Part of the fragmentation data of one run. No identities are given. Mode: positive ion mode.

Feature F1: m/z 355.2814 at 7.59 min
         idx  Product m/z    intensity
           1       86.097            6
           2      125.001            5
           3      184.072           42
           4      185.074            5
           5      264.269           12
           6      265.270           10
           7      355.283          100

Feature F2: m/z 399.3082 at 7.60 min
         idx  Product m/z    intensity
           1      125.000            3
           2      175.016           11
           3      184.073            6
           4      231.077            5
           5      256.005            4
           6      311.296            3
           7      331.217            3
           8      337.208            6
           9      339.222            9
          10      357.236            3
          11      399.307          100

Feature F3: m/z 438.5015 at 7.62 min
         idx  Product m/z    intensity
           1      184.073            4
           2      214.251            2
           3      270.322            2
           4      367.194            4
           5      438.504          100

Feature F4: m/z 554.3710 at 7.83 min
         idx  Product m/z    intensity
           1      184.073           11
           2      478.329            4
           3      554.372          100

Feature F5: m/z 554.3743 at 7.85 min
         idx  Product m/z    intensity
           1      184.072           11
           2      343.190            5
           3      389.249            5
           4      554.371          100

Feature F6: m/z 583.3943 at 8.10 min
         idx  Product m/z    intensity
           1      264.261            3
           2      558.019            3
           3      583.394          100

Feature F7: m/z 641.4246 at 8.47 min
         idx  Product m/z    intensity
           1      117.090            3
           2      184.070            2
           3      255.233            3
           4      283.260            7
           5      311.293            2
           6      638.381            2
           7      639.393           18
           8      641.421          100

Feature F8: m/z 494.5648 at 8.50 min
         idx  Product m/z    intensity
           1      184.072            2
           2      362.171            2
           3      492.552            2
           4      494.564          100

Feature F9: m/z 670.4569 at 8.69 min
         idx  Product m/z    intensity
           1      184.070            3
           2      283.261           11
           3      284.264            4
           4      311.259            2
           5      311.294           17
           6      312.296            3
           7      447.290            2
           8      667.421            2
           9      668.619            8
          10      670.455          100

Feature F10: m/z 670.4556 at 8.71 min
         idx  Product m/z    intensity
           1      117.091            1
           2      175.133            2
           3      184.070            2
           4      186.125            1
           5      215.145            1
           6      283.262            9
           7      284.266            1
           8      311.294            8
           9      312.299            1
          10      313.196            1
          11      447.291            2
          12      505.325            1
          13      668.606            3
          14      670.455          100

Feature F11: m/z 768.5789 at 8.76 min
         idx  Product m/z    intensity
           1       86.099            5
           2      146.980           20
           3      184.072          100
           4      185.074            6
           5      625.517            7
           6      627.530            9
           7      707.494           13
           8      708.497            6
           9      709.512           10
          10      765.514           23
          11      766.017           20
          12      766.521           10
          13      766.562           11
          14      768.583           11

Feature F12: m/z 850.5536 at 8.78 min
         idx  Product m/z    intensity
           1      146.981           40
           2      184.072           67
           3      577.517            9
           4      599.496           14
           5      665.509           14
           6      671.499           25
           7      723.488           38
           8      724.498           16
           9      782.563          100
          10      783.569           49
          11      784.571           14
          12      789.498           15
          13      795.490           17
          14      848.574           19

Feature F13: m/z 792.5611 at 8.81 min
         idx  Product m/z    intensity
           1      146.980           12
           2      184.072          100
           3      185.075            9
           4      604.537            5
           5      605.546           20
           6      606.551            9
           7      651.531           23
           8      652.534           12

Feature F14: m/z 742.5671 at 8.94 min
         idx  Product m/z    intensity
           1      146.981            8
           2      184.072          100
           3      185.074            5
           4      537.524            5
           5      601.519            5
           6      683.493           12
           7      684.502            7
           8      742.569           10

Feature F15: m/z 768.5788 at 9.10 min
         idx  Product m/z    intensity
           1       86.097            9
           2      146.980           41
           3      184.071          100
           4      563.535           18
           5      585.515            7
           6      627.531           35
           7      628.532           17
           8      707.492           13
           9      708.500            7
          10      709.510           50
          11      710.513           22
          12      711.516            9
          13      766.570           11
          14      768.583           51

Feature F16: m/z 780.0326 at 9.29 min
         idx  Product m/z    intensity
           1       86.097            4
           2      146.980           36
           3      184.071          100
           4      185.074            5
           5      575.499            4
           6      577.515            9
           7      597.480            9
           8      599.496           16
           9      600.500            5
          10      721.472            8
          11      722.475            4
          12      723.488           19
          13      724.493            6

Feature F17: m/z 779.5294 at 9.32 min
         idx  Product m/z    intensity
           1       86.097            7
           2      146.980           57
           3      184.071          100
           4      185.073            4
           5      575.499           10
           6      577.513           11
           7      597.480           20
           8      598.482            8
           9      599.495           20
          10      600.500            5
          11      721.471           21
          12      722.474            9
          13      723.486           24
          14      724.490            7

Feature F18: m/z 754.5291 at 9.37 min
         idx  Product m/z    intensity
           1      146.980           12
           2      184.071          100
           3      754.529            6

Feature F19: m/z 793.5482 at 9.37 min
         idx  Product m/z    intensity
           1       86.097            6
           2      146.980           38
           3      184.071          100
           4      185.074            8
           5      605.545           27
           6      606.550           13
           7      651.530           42
           8      652.536           16
           9      653.543           11
          10      721.470            7
          11      733.507            8
          12      745.470            7
          13      780.544           12
          14      782.556            8

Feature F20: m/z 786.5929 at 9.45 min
         idx  Product m/z    intensity
           1      146.980           16
           2      184.071          100
           3      185.074            7
           4      578.516            4
           5      600.497            7
           6      724.487            8
           7      783.562           16
           8      784.569            8
           9      786.591            5

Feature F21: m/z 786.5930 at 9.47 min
         idx  Product m/z    intensity
           1      146.980           14
           2      184.071          100
           3      185.073            7
           4      600.498            6
           5      724.490            6
           6      783.561           12
           7      784.570            6

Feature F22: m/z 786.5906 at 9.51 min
         idx  Product m/z    intensity
           1      146.980           11
           2      184.070          100
           3      185.073            7
           4      600.497            5
           5      724.488            6
           6      783.563           11
           7      784.572            7
           8      786.590            5

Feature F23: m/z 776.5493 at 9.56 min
         idx  Product m/z    intensity
           1       86.097           10
           2      146.980          100
           3      164.990            8
           4      184.071           23
           5      385.269           13
           6      465.231            6
           7      575.497           34
           8      576.500           10
           9      597.479           71
          10      598.482           18
          11      599.494            7
          12      721.470           75
          13      722.475           20
          14      723.483            6

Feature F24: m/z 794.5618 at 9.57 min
         idx  Product m/z    intensity
           1      120.964            8
           2      146.980           23
           3      164.006           19
           4      184.071          100
           5      597.479            7
           6      649.511           10
           7      650.512           23
           8      651.524           12
           9      653.544           12
          10      747.481            7
          11      748.488           12
          12      780.547            9
          13      791.529           18
          14      792.572            9

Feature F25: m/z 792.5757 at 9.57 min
         idx  Product m/z    intensity
           1      120.965           19
           2      146.980           29
           3      164.006           42
           4      184.070          100
           5      341.301            8
           6      605.540           15
           7      627.529           18
           8      628.531            8
           9      649.510           43
          10      650.513           28
          11      651.521            8
          12      747.483           26
          13      748.488           13
          14      790.528           43

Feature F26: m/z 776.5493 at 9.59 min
         idx  Product m/z    intensity
           1       86.097           12
           2      146.979          100
           3      164.989            9
           4      184.070           23
           5      385.269           16
           6      386.272            6
           7      575.497           35
           8      576.501           11
           9      597.479           65
          10      598.483           18
          11      599.492            8
          12      721.470           79
          13      722.475           21
          14      723.481            8

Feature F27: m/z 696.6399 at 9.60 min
         idx  Product m/z    intensity
           1      311.290          100
           2      312.294           26
           3      313.302            5
           4      673.447            4
           5      696.641           31

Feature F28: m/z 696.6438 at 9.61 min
         idx  Product m/z    intensity
           1      311.290          100
           2      312.292           20
           3      696.645           33

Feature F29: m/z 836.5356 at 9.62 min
         idx  Product m/z    intensity
           1      146.979           30
           2      184.070          100
           3      649.506            8
           4      650.513           10
           5      650.579            9
           6      651.527           69
           7      652.532           33
           8      774.570           11
           9      775.522           11
          10      776.521            8
          11      776.584            8
          12      833.577           11
          13      833.643            9
          14      834.588           23

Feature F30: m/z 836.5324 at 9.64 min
         idx  Product m/z    intensity
           1      146.980           25
           2      184.071          100
           3      649.504           10
           4      650.517           10
           5      650.575           11
           6      651.528           72
           7      652.532           39
           8      653.536           12
           9      774.570           14
          10      775.509           14
          11      775.561           10
          12      833.574           12
          13      833.645           12
          14      834.585           34

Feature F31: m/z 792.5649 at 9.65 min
         idx  Product m/z    intensity
           1      120.964           10
           2      146.979           33
           3      164.006           30
           4      184.070          100
           5      185.072           11
           6      605.544           13
           7      627.524           11
           8      649.507           35
           9      650.513           16
          10      653.543           20
          11      730.477           11
          12      747.485           25
          13      748.489           13
          14      790.529           38

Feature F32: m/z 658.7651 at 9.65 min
         idx  Product m/z    intensity
           1      658.394            5
           2      658.763           76
           3      658.998            5
           4      659.099          100

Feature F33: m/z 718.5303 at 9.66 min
         idx  Product m/z    intensity
           1      184.070           82
           2      185.071            6
           3      265.250            7
           4      308.291            8
           5      313.269            5
           6      339.284            5
           7      577.512          100
           8      578.514           49
           9      579.521           11

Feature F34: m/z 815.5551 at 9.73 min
         idx  Product m/z    intensity
           1      146.979            7
           2      184.070          100
           3      185.073            8
           4      207.995            5
           5      755.489            9
           6      756.498            4
           7      812.510            8
           8      812.608            4
           9      813.510            6
          10      815.550           32

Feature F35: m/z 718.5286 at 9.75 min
         idx  Product m/z    intensity
           1      184.070           30
           2      239.232            5
           3      265.249            6
           4      339.281            4
           5      577.513          100
           6      578.516           38
           7      579.521           10
           8      716.795            7

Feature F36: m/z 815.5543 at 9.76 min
         idx  Product m/z    intensity
           1       86.097            4
           2      146.979            9
           3      184.070          100
           4      185.073            8
           5      207.995            7
           6      755.491           11
           7      756.496            4
           8      812.505            8
           9      813.507            6
          10      815.552           46

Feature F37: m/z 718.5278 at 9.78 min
         idx  Product m/z    intensity
           1      184.070           39
           2      239.232            6
           3      265.249            6
           4      577.512          100
           5      578.514           38
           6      579.521            8
           7      716.791            5

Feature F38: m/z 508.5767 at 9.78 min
         idx  Product m/z    intensity
           1      492.536            3
           2      506.557            3
           3      508.575          100

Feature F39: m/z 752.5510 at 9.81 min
         idx  Product m/z    intensity
           1      146.980           54
           2      184.070          100
           3      364.257           13
           4      389.300           63
           5      390.303           17
           6      549.484           11
           7      551.497           15
           8      570.513           21
           9      571.464           18
          10      573.479           13
          11      611.534            8
          12      694.507           21
          13      695.458           15
          14      697.470           26

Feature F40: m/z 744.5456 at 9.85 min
         idx  Product m/z    intensity
           1      146.980           12
           2      184.070          100
           3      265.248           10
           4      578.518            7
           5      603.528           75
           6      604.530           34
           7      605.541           18
           8      606.541            8
           9      683.486           12
          10      741.489           21
          11      741.819           20
          12      742.148           14
          13      742.492            9
          14      742.537            8

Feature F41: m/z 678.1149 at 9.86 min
         idx  Product m/z    intensity
           1      184.071           11
           2      297.271            7
           3      311.292           15
           4      674.493            6
           5      675.424            6
           6      675.502            8
           7      678.110          100

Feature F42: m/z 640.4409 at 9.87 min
         idx  Product m/z    intensity
           1      255.224            5
           2      283.255            5
           3      638.747           10
           4      640.438          100

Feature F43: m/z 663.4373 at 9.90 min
         idx  Product m/z    intensity
           1      311.289            5
           2      661.459            5
           3      663.435          100

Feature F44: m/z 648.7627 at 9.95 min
         idx  Product m/z    intensity
           1      646.471            6
           2      648.763          100

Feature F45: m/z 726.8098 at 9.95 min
         idx  Product m/z    intensity
           1      146.981            9
           2      184.069          100
           3      339.288            7
           4      685.429           11
           5      686.430            5
           6      723.480            6
           7      723.522            8
           8      724.501            6
           9      726.812           56

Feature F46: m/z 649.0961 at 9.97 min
         idx  Product m/z    intensity
           1      648.440            5
           2      648.761           96
           3      648.880            5
           4      649.037            4
           5      649.096          100
           6      649.430           55

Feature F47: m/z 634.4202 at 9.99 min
         idx  Product m/z    intensity
           1       90.978            4
           2      226.947           12
           3      631.649            5
           4      631.914            5
           5      634.420          100

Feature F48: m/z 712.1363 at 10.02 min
         idx  Product m/z    intensity
           1      311.290            9
           2      709.458            8
           3      712.138          100

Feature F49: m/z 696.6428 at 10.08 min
         idx  Product m/z    intensity
           1      311.291          100
           2      312.293           26
           3      696.644           30

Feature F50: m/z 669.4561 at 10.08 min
         idx  Product m/z    intensity
           1      158.962            6
           2      226.949            6
           3      283.259           18
           4      311.290           23
           5      312.289            4
           6      333.197            4
           7      667.913            8
           8      669.462          100

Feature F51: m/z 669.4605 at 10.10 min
         idx  Product m/z    intensity
           1      158.963            7
           2      226.945           11
           3      283.257           17
           4      311.290           31
           5      312.288            7
           6      667.921            8
           7      669.457          100

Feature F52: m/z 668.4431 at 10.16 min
         idx  Product m/z    intensity
           1      226.949           10
           2      283.260           17
           3      311.293            9
           4      312.291            8
           5      389.250            4
           6      668.445          100

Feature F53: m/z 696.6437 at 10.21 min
         idx  Product m/z    intensity
           1      311.290          100
           2      312.292           17
           3      696.645           26

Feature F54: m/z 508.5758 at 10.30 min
         idx  Product m/z    intensity
           1      506.550            3
           2      508.576          100

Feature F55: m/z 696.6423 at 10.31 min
         idx  Product m/z    intensity
           1      158.961            4
           2      311.289          100
           3      312.292           20
           4      696.642           29

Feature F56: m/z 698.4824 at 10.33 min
         idx  Product m/z    intensity
           1      226.948            9
           2      311.289          100
           3      312.292           21
           4      696.643           26
           5      698.480           34

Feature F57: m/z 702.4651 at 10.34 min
         idx  Product m/z    intensity
           1       90.977            6
           2      158.961           17
           3      184.068            8
           4      226.947           31
           5      362.921            7
           6      698.481            9
           7      698.983           60
           8      699.419            7
           9      699.487           38
          10      699.647            5
          11      699.977            9
          12      700.403            6
          13      700.490            6
          14      702.466          100

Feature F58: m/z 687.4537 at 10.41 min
         idx  Product m/z    intensity
           1      216.919           11
           2      685.427            9
           3      687.456          100

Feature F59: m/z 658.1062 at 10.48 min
         idx  Product m/z    intensity
           1       90.977            7
           2      216.918           16
           3      226.946           14
           4      252.873            7
           5      655.474           11
           6      656.410            8
           7      658.106          100

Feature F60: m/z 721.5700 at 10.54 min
         idx  Product m/z    intensity
           1      158.963            7
           2      184.045            6
           3      184.072           28
           4      216.921            7
           5      226.947           20
           6      347.287            7
           7      397.271           94
           8      398.276           21
           9      577.512           13
          10      578.516            7
          11      605.546            5
          12      719.455            5
          13      721.573          100

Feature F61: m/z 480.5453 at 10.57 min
         idx  Product m/z    intensity
           1      478.528           13
           2      480.546          100

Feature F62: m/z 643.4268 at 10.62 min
         idx  Product m/z    intensity
           1      129.990            7
           2      200.947            5
           3      216.918            7
           4      643.429          100

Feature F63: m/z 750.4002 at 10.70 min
         idx  Product m/z    intensity
           1      184.073            5
           2      361.269            7
           3      709.375          100
           4      710.377           44
           5      711.375           54
           6      712.377           18

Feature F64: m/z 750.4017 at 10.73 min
         idx  Product m/z    intensity
           1      184.072            5
           2      361.268            6
           3      709.374          100
           4      710.378           47
           5      711.375           46
           6      712.379           16

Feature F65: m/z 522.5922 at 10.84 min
         idx  Product m/z    intensity
           1       90.976            2
           2      216.918            2
           3      264.268           16
           4      265.269            4
           5      270.311            2
           6      282.279            3
           7      283.275            2
           8      506.532            2
           9      520.472            2
          10      520.576           12
          11      522.592          100

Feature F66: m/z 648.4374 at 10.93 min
         idx  Product m/z    intensity
           1      158.963            8
           2      226.949            7
           3      243.938            4
           4      645.658            4
           5      648.440          100

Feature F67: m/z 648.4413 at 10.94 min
         idx  Product m/z    intensity
           1      129.986            3
           2      158.962            7
           3      226.948           13
           4      645.417            5
           5      645.921            3
           6      648.441          100

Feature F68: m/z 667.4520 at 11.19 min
         idx  Product m/z    intensity
           1       90.978            8
           2      129.986            6
           3      158.963           41
           4      218.918            9
           5      226.949           76
           6      265.958           16
           7      283.261           11
           8      311.295           21
           9      667.450          100

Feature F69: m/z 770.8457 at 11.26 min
         idx  Product m/z    intensity
           1       90.976            6
           2      129.988            5
           3      158.962           22
           4      184.071           34
           5      185.075            5
           6      226.949          100
           7      265.960            8
           8      294.937           15
           9      362.924           26
          10      430.910           20
          11      629.535            4
          12      645.484            5
          13      745.831            5
          14      768.579            5

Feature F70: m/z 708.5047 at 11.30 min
         idx  Product m/z    intensity
           1      226.951           12
           2      265.959           23
           3      439.202            9
           4      495.263           69
           5      496.266           30
           6      551.324           95
           7      552.327           28
           8      553.337           10
           9      607.386          100
          10      608.389           37
          11      609.403            9
          12      663.447           88
          13      664.454           55
          14      665.456           14

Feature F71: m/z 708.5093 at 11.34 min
         idx  Product m/z    intensity
           1      226.949           12
           2      265.956           10
           3      439.204           16
           4      495.262           62
           5      496.267           26
           6      551.324           78
           7      552.325           38
           8      553.331            9
           9      607.389          100
          10      608.391           55
          11      609.393            7
          12      663.449           86
          13      664.453           49
          14      665.451           16

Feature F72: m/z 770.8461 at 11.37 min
         idx  Product m/z    intensity
           1       90.977            5
           2      158.963           14
           3      184.071           21
           4      195.001            4
           5      226.951          100
           6      265.959            8
           7      294.934            6
           8      362.925           15
           9      430.914           10
          10      768.577            7

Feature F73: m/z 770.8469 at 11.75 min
         idx  Product m/z    intensity
           1       90.978            6
           2      158.963           11
           3      184.073           15
           4      226.950          100
           5      227.954            5
           6      265.962            8
           7      294.938           10
           8      362.922           21
           9      430.911           13
          10      768.578            4

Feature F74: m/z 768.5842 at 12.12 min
         idx  Product m/z    intensity
           1      120.967            4
           2      146.980            9
           3      164.008            6
           4      184.072          100
           5      185.075            6
           6      226.951           22
           7      585.486            5
           8      625.518            6
           9      629.552            7
          10      707.496            7
          11      709.518           13
          12      710.514            5
          13      766.574            8
          14      768.580           15

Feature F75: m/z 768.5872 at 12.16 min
         idx  Product m/z    intensity
           1      146.981           21
           2      158.964            6
           3      164.009            9
           4      184.073          100
           5      185.076            6
           6      226.951           31
           7      362.925            8
           8      430.917            5
           9      563.538            5
          10      625.521            5
          11      709.513           10
          12      766.533            5
          13      766.571            5
          14      768.586           22

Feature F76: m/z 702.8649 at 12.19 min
         idx  Product m/z    intensity
           1       90.978            7
           2      158.963           21
           3      226.950          100
           4      227.954            5
           5      294.938            6
           6      362.926           19
           7      430.912            7

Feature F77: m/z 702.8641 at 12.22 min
         idx  Product m/z    intensity
           1       90.979            9
           2      158.964           24
           3      184.074           10
           4      226.950          100
           5      227.952            4
           6      294.937            5
           7      339.289            8
           8      362.925           14
           9      430.918            4

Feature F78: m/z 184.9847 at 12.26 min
         idx  Product m/z    intensity
           1       97.970           52
           2      113.964           45
           3      114.966            5
           4      115.979           15
           5      116.972          100
           6      117.980           29
           7      118.942           21
           8      118.968           26
           9      126.968           16
          10      127.975            6
          11      131.974           40
          12      136.952           13
          13      141.957            5
          14      159.969            6

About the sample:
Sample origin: Mus musculus
Instrument: impact
Preparation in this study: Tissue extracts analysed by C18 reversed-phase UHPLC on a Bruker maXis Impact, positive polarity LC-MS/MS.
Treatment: Candida colonization
Material: uterus
Method: C18 RP-UHPLC positive maXis Impact
Keywords: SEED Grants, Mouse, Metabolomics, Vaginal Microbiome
